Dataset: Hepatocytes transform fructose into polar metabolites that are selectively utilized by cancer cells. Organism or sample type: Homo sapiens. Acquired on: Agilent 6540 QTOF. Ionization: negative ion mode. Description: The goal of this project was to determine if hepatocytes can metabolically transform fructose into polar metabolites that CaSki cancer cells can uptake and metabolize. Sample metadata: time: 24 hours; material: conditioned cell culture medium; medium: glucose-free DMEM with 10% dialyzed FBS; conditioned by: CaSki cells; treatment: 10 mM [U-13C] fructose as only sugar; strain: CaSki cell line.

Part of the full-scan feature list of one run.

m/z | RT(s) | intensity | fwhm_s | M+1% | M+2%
225.007 | 836 | 6.8e2 | 16 | - | -
178.075 | 836 | 5.5e2 | 8 | - | -
193.017 | 837 | 1.4e3 | 9 | - | -
205.002 | 837 | 9.2e2 | 13 | - | -
130.997 | 837 | 5.9e2 | 12 | - | -
338.910 | 837 | 5.4e2 | 31 | - | -
388.974 | 838 | 1.3e3 | 21 | - | -
348.872 | 838 | 6.2e2 | 10 | - | -
518.276 | 838 | 5.4e2 | 10 | - | -
324.981 | 839 | 1.8e3 | 57 | - | -
283.268 | 839 | 9.6e2 | 63 | - | -
612.760 | 839 | 6.9e2 | 11 | - | -
346.817 | 841 | 9.9e2 | 21 | - | -
280.994 | 841 | 9.7e2 | 8 | - | -
103.005 | 841 | 9.1e2 | 85 | - | -
550.842 | 841 | 6.9e2 | 30 | - | -
490.967 | 842 | 1.5e3 | 16 | - | -
194.930 | 842 | 1.3e3 | 23 | - | -
448.895 | 842 | 1.1e3 | 29 | - | -
292.947 | 842 | 6.0e2 | 7 | - | -
268.998 | 842 | 5.6e2 | 9 | - | -
560.879 | 843 | 1.8e3 | 31 | - | -
367.988 | 843 | 5.6e2 | 21 | - | -
514.941 | 844 | 9.1e2 | 14 | - | -
488.966 | 844 | 8.4e2 | 125 | - | -
173.011 | 844 | 7.5e2 | 8 | - | -
292.951 | 844 | 5.6e2 | 7 | - | -
147.029 | 844 | 5.4e2 | 10 | - | -
98.965 | 844 | 5.4e2 | 6 | - | -
352.946 | 845 | 1.2e3 | 10 | - | -
703.638 | 845 | 1.1e3 | 28 | - | -
528.891 | 845 | 7.6e2 | 37 | - | -
253.001 | 845 | 7.1e2 | 18 | - | -
112.984 | 846 | 8.3e2 | 8 | - | -
60.994 | 846 | 8.2e2 | 38 | - | -
444.978 | 847 | 1.2e3 | 55 | - | -
328.909 | 847 | 8.5e2 | 15 | - | -
684.275 | 847 | 5.7e2 | 20 | - | -
294.182 | 848 | 7.7e2 | 6 | - | -
166.980 | 848 | 7.1e2 | 14 | - | -
352.312 | 848 | 6.8e2 | 19 | - | -
341.313 | 848 | 6.3e2 | 22 | - | -
614.925 | 848 | 5.7e2 | 10 | - | -
225.003 | 848 | 5.5e2 | 10 | - | -
550.835 | 849 | 7.8e2 | 10 | - | -
223.001 | 849 | 5.7e2 | 11 | - | -
372.909 | 850 | 1.1e3 | 9 | - | -
358.912 | 850 | 6.1e2 | 36 | - | -
128.040 | 850 | 5.9e2 | 6 | - | -
388.972 | 851 | 1.4e3 | 32 | - | -
252.937 | 851 | 1.1e3 | 34 | - | -
147.033 | 853 | 7.0e2 | 21 | - | -
234.929 | 855 | 1.3e3 | 61 | - | -
280.992 | 855 | 1.2e3 | 20 | - | -
461.253 | 855 | 5.8e2 | 25 | - | -
330.909 | 857 | 7.2e2 | 15 | - | -
90.973 | 857 | 6.9e2 | 36 | - | -
182.999 | 857 | 6.2e2 | 14 | - | -
194.992 | 858 | 1.3e3 | 18 | - | -
208.022 | 858 | 7.7e2 | 36 | - | -
123.903 | 859 | 1.2e3 | 62 | - | -
351.817 | 860 | 1.4e3 | 11 | 56 | -
351.928 | 860 | 1.3e3 | 15 | - | -
230.991 | 860 | 1.1e3 | 23 | - | -
173.009 | 860 | 8.5e2 | 24 | - | -
346.819 | 860 | 8.3e2 | 22 | - | -
768.891 | 860 | 5.7e2 | 12 | - | -
193.024 | 862 | 1.4e3 | 14 | - | -
328.908 | 862 | 9.6e2 | 12 | - | -
171.002 | 862 | 5.4e2 | 5 | - | -
125.901 | 863 | 8.3e2 | 45 | - | -
239.984 | 863 | 5.5e2 | 13 | - | -
324.983 | 865 | 1.6e3 | 5 | - | -
341.320 | 865 | 7.6e2 | 7 | - | -
274.892 | 866 | 1.9e3 | 14 | - | -
352.937 | 866 | 1.3e3 | 25 | - | -
147.031 | 866 | 8.5e2 | 15 | - | -
294.181 | 866 | 5.9e2 | 14 | - | -
367.994 | 866 | 5.7e2 | 18 | - | -
196.941 | 867 | 1.7e3 | 23 | - | -
226.988 | 867 | 9.0e2 | 12 | - | -
346.867 | 867 | 8.1e2 | 12 | - | -
255.236 | 868 | 1.5e3 | 20 | - | -
194.986 | 868 | 1.1e3 | 10 | - | -
119.000 | 868 | 9.4e2 | 15 | - | -
328.903 | 869 | 1.2e3 | 29 | - | -
194.930 | 869 | 9.3e2 | 5 | - | -
107.936 | 869 | 8.2e2 | 61 | - | -
166.986 | 869 | 5.4e2 | 12 | - | -
703.628 | 870 | 1.2e3 | 39 | - | -
579.800 | 870 | 6.5e2 | 8 | - | -
225.005 | 871 | 1.4e3 | 27 | - | -
315.845 | 871 | 6.0e2 | 9 | - | -
290.991 | 871 | 5.8e2 | 17 | - | -
490.965 | 872 | 1.2e3 | 60 | - | -
562.866 | 872 | 9.7e2 | 12 | - | -
350.311 | 873 | 1.6e3 | 41 | - | -
161.008 | 873 | 7.2e2 | 8 | - | -
388.968 | 874 | 1.3e3 | 37 | 25 | -
527.884 | 875 | 8.2e2 | 39 | - | -
528.884 | 875 | 7.9e2 | 36 | - | -
579.793 | 875 | 6.8e2 | 26 | - | -
294.177 | 875 | 5.7e2 | 8 | - | -
149.010 | 876 | 1.3e3 | 57 | - | -
280.987 | 877 | 1.2e3 | 34 | - | -
514.938 | 877 | 8.6e2 | 29 | - | -
281.936 | 877 | 6.6e2 | 11 | - | -
290.987 | 877 | 6.5e2 | 20 | - | -
118.995 | 877 | 5.6e2 | 12 | - | -
117.015 | 878 | 1.2e3 | 27 | - | -
346.813 | 878 | 7.7e2 | 15 | - | -
324.978 | 879 | 1.9e3 | 37 | - | -
430.286 | 879 | 1.2e3 | 30 | - | -
352.942 | 879 | 9.5e2 | 10 | - | -
372.968 | 879 | 6.7e2 | 7 | - | -
936.860 | 879 | 6.0e2 | 14 | - | -
120.994 | 879 | 6.0e2 | 21 | - | -
726.795 | 880 | 1.1e3 | 22 | - | -
239.981 | 880 | 8.1e2 | 21 | - | -
178.007 | 880 | 6.9e2 | 20 | - | -
348.868 | 880 | 6.8e2 | 37 | - | -
182.993 | 880 | 5.6e2 | 17 | - | -
374.879 | 881 | 5.4e2 | 4 | - | -
351.811 | 882 | 1.2e3 | 30 | - | -
60.993 | 882 | 9.5e2 | 18 | - | -
350.315 | 883 | 1.3e3 | 17 | - | -
430.282 | 883 | 1.1e3 | 12 | - | -
346.869 | 883 | 9.9e2 | 6 | - | -
253.993 | 883 | 6.6e2 | 22 | - | -
205.002 | 884 | 9.3e2 | 12 | - | -
288.899 | 884 | 7.9e2 | 13 | - | -
178.004 | 884 | 6.3e2 | 7 | - | -
345.980 | 884 | 6.2e2 | 17 | - | -
338.975 | 885 | 1.7e3 | 92 | - | -
590.814 | 885 | 1.7e3 | 12 | - | -
282.983 | 885 | 9.0e2 | 8 | - | -
518.271 | 885 | 5.8e2 | 19 | - | -
230.988 | 886 | 1.2e3 | 20 | - | -
414.851 | 886 | 6.9e2 | 11 | - | -
129.016 | 886 | 5.6e2 | 9 | - | -
357.024 | 887 | 1.5e3 | 11 | - | -
194.987 | 887 | 1.3e3 | 28 | - | -
703.622 | 887 | 9.8e2 | 8 | - | -
579.803 | 887 | 7.1e2 | 8 | - | -
294.182 | 887 | 5.7e2 | 20 | - | -
392.875 | 888 | 1.4e3 | 36 | - | -
240.998 | 889 | 8.5e2 | 6 | - | -
614.926 | 889 | 6.7e2 | 35 | - | -
160.947 | 890 | 7.0e2 | 11 | - | -
512.828 | 890 | 6.0e2 | 11 | - | -
170.995 | 891 | 8.1e2 | 28 | - | -
352.310 | 891 | 5.8e2 | 17 | - | -
194.930 | 892 | 1.2e3 | 30 | - | -
107.935 | 892 | 6.6e2 | 7 | - | -
281.937 | 892 | 6.0e2 | 24 | - | -
358.907 | 893 | 5.8e2 | 10 | - | -
234.927 | 894 | 1.6e3 | 34 | - | -
329.027 | 894 | 1.2e3 | 7 | - | -
514.929 | 894 | 8.5e2 | 18 | - | -
147.027 | 894 | 6.5e2 | 13 | - | -
252.933 | 895 | 9.7e2 | 13 | - | -
282.987 | 895 | 9.1e2 | 6 | - | -
726.789 | 896 | 1.2e3 | 6 | - | -
448.890 | 896 | 1.2e3 | 37 | - | -
115.004 | 896 | 1.0e3 | 63 | - | -
936.859 | 896 | 5.5e2 | 14 | - | -
196.941 | 897 | 1.7e3 | 9 | - | -
351.923 | 897 | 1.4e3 | 36 | - | -
283.264 | 897 | 8.6e2 | 33 | - | -
98.965 | 897 | 5.6e2 | 11 | - | -
548.864 | 898 | 1.7e3 | 36 | - | -
338.972 | 898 | 1.6e3 | 17 | - | -
240.994 | 898 | 7.4e2 | 11 | - | -
322.981 | 898 | 6.4e2 | 8 | - | -
564.833 | 898 | 5.4e2 | 21 | - | -
562.873 | 899 | 1.1e3 | 69 | - | -
550.829 | 899 | 8.8e2 | 13 | - | -
123.900 | 899 | 7.7e2 | 6 | - | -
981.983 | 900 | 7.1e2 | 14 | - | -
518.263 | 900 | 5.6e2 | 12 | - | -
230.986 | 901 | 1.1e3 | 6 | - | -
346.863 | 901 | 8.5e2 | 14 | - | -
161.007 | 901 | 5.9e2 | 9 | - | -
352.934 | 902 | 1.2e3 | 9 | - | -
351.813 | 902 | 9.3e2 | 20 | 53 | -
726.800 | 902 | 8.6e2 | 12 | - | -
288.902 | 902 | 8.0e2 | 13 | - | -
340.983 | 902 | 6.3e2 | 8 | - | -
114.937 | 902 | 6.0e2 | 25 | - | -
528.885 | 902 | 5.9e2 | 4 | - | -
390.983 | 902 | 5.4e2 | 10 | - | -
150.995 | 903 | 8.5e2 | 16 | - | -
614.921 | 903 | 5.8e2 | 9 | - | -
153.065 | 903 | 5.7e2 | 11 | - | -
358.910 | 903 | 5.4e2 | 7 | - | -
60.995 | 904 | 8.1e2 | 8 | - | -
579.799 | 904 | 6.6e2 | 8 | - | -
129.018 | 904 | 6.0e2 | 12 | - | -
117.954 | 904 | 5.6e2 | 22 | - | -
125.901 | 905 | 8.4e2 | 137 | - | -
428.963 | 905 | 7.2e2 | 6 | - | -
112.984 | 905 | 6.7e2 | 14 | - | -
212.978 | 905 | 5.9e2 | 9 | - | -
346.816 | 906 | 7.5e2 | 14 | - | -
270.980 | 906 | 6.5e2 | 18 | - | -
128.037 | 906 | 5.6e2 | 26 | - | -
253.001 | 907 | 1.5e3 | 14 | - | -
230.991 | 907 | 1.0e3 | 27 | - | -
430.291 | 907 | 9.0e2 | 24 | - | -
90.974 | 907 | 7.2e2 | 13 | - | -
315.848 | 907 | 6.2e2 | 16 | - | -
214.939 | 907 | 5.4e2 | 7 | - | -
392.881 | 908 | 1.2e3 | 8 | - | -
107.934 | 908 | 7.6e2 | 22 | - | -
374.881 | 908 | 7.1e2 | 36 | - | -
372.905 | 909 | 1.3e3 | 45 | - | -
488.965 | 909 | 6.8e2 | 16 | - | -
255.236 | 910 | 1.6e3 | 108 | - | -
282.991 | 910 | 7.6e2 | 9 | - | -
268.997 | 910 | 7.6e2 | 12 | - | -
95.982 | 911 | 1.0e3 | 15 | - | -
703.641 | 911 | 6.1e2 | 8 | - | -
200.960 | 913 | 8.9e2 | 9 | - | -
103.004 | 914 | 9.3e2 | 112 | - | -
252.941 | 914 | 8.5e2 | 11 | - | -
245.882 | 914 | 8.4e2 | 35 | - | -
1024.931 | 914 | 7.8e2 | 16 | - | -
107.937 | 914 | 6.9e2 | 25 | - | -
150.995 | 914 | 6.4e2 | 9 | - | -
290.998 | 915 | 5.5e2 | 15 | - | -
330.909 | 916 | 6.9e2 | 30 | - | -
144.982 | 917 | 1.2e3 | 11 | - | -
111.009 | 917 | 1.1e3 | 52 | - | -
173.011 | 917 | 9.7e2 | 21 | - | -
283.270 | 917 | 7.5e2 | 20 | - | -
210.988 | 917 | 5.8e2 | 23 | - | -
199.957 | 917 | 5.5e2 | 9 | - | -
548.871 | 918 | 1.5e3 | 53 | - | -
149.012 | 919 | 1.0e3 | 17 | - | -
234.929 | 920 | 1.5e3 | 29 | - | -
848.971 | 920 | 6.4e2 | 11 | - | -
212.973 | 920 | 5.9e2 | 7 | - | -
193.025 | 921 | 1.7e3 | 23 | - | -
490.969 | 921 | 1.2e3 | 15 | - | -
579.799 | 921 | 6.6e2 | 12 | - | -
936.946 | 921 | 5.8e2 | 12 | - | -
403.840 | 922 | 1.3e3 | 9 | - | -
140.983 | 922 | 1.1e3 | 96 | - | -
119.000 | 922 | 7.7e2 | 21 | - | -
149.009 | 923 | 9.2e2 | 31 | - | -
351.815 | 923 | 8.0e2 | 15 | - | -
117.958 | 923 | 5.7e2 | 11 | - | -
324.982 | 924 | 1.7e3 | 19 | - | -
612.756 | 924 | 5.7e2 | 6 | - | -
173.005 | 925 | 1.0e3 | 19 | - | -
60.994 | 925 | 7.4e2 | 31 | - | -
341.316 | 925 | 5.6e2 | 11 | - | -
240.994 | 926 | 1.2e3 | 20 | - | -
703.637 | 927 | 8.8e2 | 51 | - | -
282.988 | 928 | 7.8e2 | 15 | - | -
340.996 | 928 | 5.6e2 | 23 | - | -
372.976 | 929 | 6.0e2 | 10 | - | -
222.995 | 929 | 5.6e2 | 21 | - | -
350.317 | 930 | 1.2e3 | 65 | - | -
123.902 | 930 | 9.8e2 | 15 | - | -
900.808 | 930 | 5.8e2 | 16 | - | -
112.986 | 931 | 6.7e2 | 26 | - | -
550.837 | 932 | 8.3e2 | 9 | - | -
288.903 | 932 | 7.3e2 | 8 | - | -
324.980 | 933 | 1.5e3 | 21 | - | -
338.977 | 933 | 1.4e3 | 21 | - | -
514.942 | 933 | 8.0e2 | 14 | - | -
351.822 | 933 | 6.4e2 | 9 | - | -
269.000 | 933 | 5.8e2 | 7 | - | -
346.873 | 934 | 8.5e2 | 16 | - | -
150.996 | 934 | 7.1e2 | 19 | - | -
180.993 | 934 | 7.1e2 | 26 | - | -
294.186 | 934 | 6.1e2 | 18 | - | -
270.984 | 934 | 5.8e2 | 19 | - | -
114.936 | 934 | 5.5e2 | 16 | - | -
283.267 | 935 | 8.4e2 | 43 | - | -
579.804 | 935 | 6.1e2 | 28 | - | -
237.008 | 935 | 5.7e2 | 7 | - | -
448.896 | 936 | 1.1e3 | 77 | - | -
550.844 | 936 | 8.5e2 | 15 | - | -
98.964 | 936 | 5.5e2 | 23 | - | -
147.031 | 937 | 9.0e2 | 71 | - | -
703.642 | 937 | 7.9e2 | 20 | - | -
160.949 | 937 | 7.8e2 | 34 | - | -
341.311 | 938 | 5.7e2 | 15 | - | -
198.959 | 939 | 1.3e3 | 11 | - | -
194.991 | 939 | 1.2e3 | 40 | - | -
193.026 | 939 | 9.9e2 | 11 | - | -
282.993 | 939 | 8.6e2 | 20 | - | -
351.815 | 939 | 8.1e2 | 9 | - | -
683.270 | 939 | 7.0e2 | 44 | - | -
315.852 | 939 | 6.7e2 | 4 | - | -
614.937 | 939 | 6.1e2 | 30 | - | -
194.871 | 939 | 5.7e2 | 8 | - | -
514.938 | 940 | 8.1e2 | 15 | - | -
328.910 | 941 | 1.1e3 | 40 | - | -
550.848 | 941 | 8.5e2 | 16 | - | -
683.275 | 941 | 6.3e2 | 43 | - | -
388.975 | 942 | 1.2e3 | 14 | - | -
348.868 | 942 | 7.0e2 | 10 | - | -
112.985 | 942 | 6.1e2 | 17 | - | -
234.931 | 943 | 1.7e3 | 8 | - | -
240.998 | 943 | 9.5e2 | 17 | - | -
60.996 | 943 | 6.0e2 | 9 | - | -
372.979 | 944 | 7.4e2 | 12 | - | -
981.999 | 944 | 7.1e2 | 12 | - | -
528.884 | 944 | 6.6e2 | 5 | - | -
290.993 | 944 | 6.4e2 | 12 | - | -
330.911 | 945 | 8.1e2 | 48 | - | -
936.876 | 945 | 5.7e2 | 20 | - | -
403.834 | 946 | 1.3e3 | 8 | - | -
194.991 | 946 | 1.1e3 | 50 | - | -
488.966 | 946 | 9.4e2 | 73 | - | -
294.180 | 946 | 6.2e2 | 12 | - | -
98.968 | 946 | 6.0e2 | 26 | - | -
340.991 | 946 | 5.5e2 | 11 | - | -
280.991 | 947 | 1.1e3 | 46 | - | -
527.892 | 947 | 6.8e2 | 22 | - | -
702.856 | 948 | 1.6e3 | 56 | - | -
87.007 | 948 | 6.4e2 | 19 | - | -
120.996 | 948 | 6.1e2 | 69 | - | -
196.942 | 949 | 1.8e3 | 74 | - | -
191.135 | 949 | 1.5e3 | 7 | - | -
252.998 | 949 | 5.8e2 | 20 | - | -
269.996 | 949 | 5.4e2 | 11 | - | -
158.995 | 950 | 1.7e3 | 43 | - | -
726.804 | 950 | 1.2e3 | 65 | - | -
230.990 | 950 | 9.9e2 | 13 | - | -
193.025 | 950 | 9.6e2 | 8 | - | -
173.108 | 950 | 9.3e2 | 18 | - | -
117.955 | 950 | 5.9e2 | 4 | - | -
290.989 | 950 | 5.6e2 | 8 | - | -
338.975 | 951 | 1.6e3 | 25 | - | -
352.933 | 951 | 1.2e3 | 12 | - | -
348.873 | 951 | 6.9e2 | 9 | - | -
266.981 | 952 | 5.5e2 | 12 | - | -
514.945 | 953 | 7.8e2 | 10 | - | -
351.928 | 954 | 1.5e3 | 113 | - | -
253.001 | 954 | 7.8e2 | 11 | - | -
392.881 | 955 | 1.6e3 | 131 | - | -
579.801 | 955 | 6.6e2 | 60 | - | -
346.868 | 956 | 7.5e2 | 17 | - | -
372.905 | 957 | 1.1e3 | 15 | - | -
170.998 | 957 | 1.0e3 | 56 | - | -
372.973 | 957 | 7.4e2 | 11 | - | -
315.853 | 957 | 5.5e2 | 16 | - | -
438.971 | 958 | 1.2e3 | 121 | - | -
900.809 | 959 | 6.7e2 | 20 | - | -
245.885 | 959 | 6.5e2 | 14 | - | -
254.987 | 959 | 6.0e2 | 13 | - | -
268.999 | 960 | 1.6e3 | 9 | - | -
149.009 | 960 | 7.4e2 | 13 | - | -
196.871 | 961 | 5.5e2 | 10 | - | -
268.995 | 962 | 1.9e3 | 17 | - | -
328.911 | 962 | 1.0e3 | 22 | - | -
193.027 | 962 | 9.9e2 | 14 | - | -
314.964 | 962 | 6.3e2 | 9 | - | -
105.968 | 962 | 5.6e2 | 10 | - | -
256.937 | 962 | 5.4e2 | 8 | - | -
234.933 | 964 | 1.6e3 | 44 | - | -
230.986 | 964 | 1.1e3 | 10 | - | -
194.931 | 965 | 1.4e3 | 48 | - | -
234.930 | 965 | 1.3e3 | 10 | - | -
60.994 | 965 | 8.6e2 | 49 | - | -
527.889 | 965 | 7.1e2 | 20 | - | -
348.870 | 965 | 5.7e2 | 12 | - | -
514.939 | 966 | 8.7e2 | 54 | - | -
282.989 | 966 | 8.5e2 | 13 | - | -
351.813 | 967 | 7.8e2 | 7 | 60 | -
902.774 | 967 | 6.5e2 | 35 | - | -
241.000 | 967 | 6.3e2 | 7 | - | -
289.983 | 967 | 5.4e2 | 17 | - | -
199.959 | 967 | 5.4e2 | 11 | - | -
290.997 | 969 | 7.3e2 | 14 | - | -
528.887 | 969 | 6.8e2 | 12 | - | -
150.996 | 969 | 6.6e2 | 17 | - | -
114.937 | 969 | 6.2e2 | 10 | - | -
149.013 | 970 | 7.5e2 | 31 | - | -
90.972 | 970 | 6.9e2 | 76 | - | -
281.942 | 970 | 5.8e2 | 10 | - | -
286.971 | 971 | 9.6e2 | 8 | - | -
703.631 | 971 | 7.3e2 | 27 | - | -
270.985 | 971 | 6.0e2 | 11 | - | -
222.996 | 971 | 5.9e2 | 10 | - | -
294.185 | 971 | 5.5e2 | 5 | - | -
351.819 | 972 | 7.7e2 | 26 | - | -
112.986 | 972 | 6.0e2 | 14 | - | -
936.877 | 973 | 7.5e2 | 19 | - | -
160.946 | 973 | 6.1e2 | 9 | - | -
340.990 | 974 | 6.1e2 | 15 | - | -
144.983 | 975 | 9.7e2 | 11 | - | -
564.936 | 975 | 7.9e2 | 64 | - | -
120.997 | 975 | 7.0e2 | 10 | - | -
170.997 | 975 | 6.3e2 | 9 | - | -
283.267 | 976 | 7.4e2 | 29 | - | -
